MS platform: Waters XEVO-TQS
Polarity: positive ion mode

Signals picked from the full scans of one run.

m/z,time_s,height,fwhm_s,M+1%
804.606,511,5.9e7,55,-
804.670,511,5.8e7,57,-
783.160,511,5.7e7,12,-
808.191,511,5.7e7,12,-
808.063,511,5.7e7,12,-
782.776,511,5.6e7,12,-
804.926,511,5.6e7,49,-
808.319,511,5.5e7,12,-
807.743,511,5.3e7,12,-
761.457,511,5.3e7,47,-
803.902,511,4.8e7,14,-
805.374,511,4.8e7,14,-
537.067,513,1.3e8,8,-
537.771,513,1.3e8,8,-
537.131,513,1.3e8,8,-
537.195,513,1.3e8,8,-
537.451,513,1.3e8,8,-
537.323,513,1.3e8,8,-
537.387,513,1.3e8,8,-
362.984,513,1.3e8,133,-
363.048,513,1.3e8,133,-
537.515,513,1.3e8,8,-
537.899,513,1.3e8,6,-
361.895,513,1.3e8,106,-
362.919,513,1.3e8,133,-
362.856,513,1.3e8,141,-
538.091,513,1.3e8,6,-
537.963,513,1.3e8,6,-
362.727,513,1.3e8,143,-
363.176,513,1.2e8,108,-
538.027,513,1.2e8,8,-
538.219,513,1.2e8,6,-
790.330,513,1.2e8,22,-
790.458,513,1.2e8,22,-
790.394,513,1.2e8,22,-
790.266,513,1.2e8,22,-
790.138,513,1.1e8,22,-
790.074,513,1.1e8,22,-
790.522,513,1.1e8,22,-
790.202,513,1.1e8,22,-
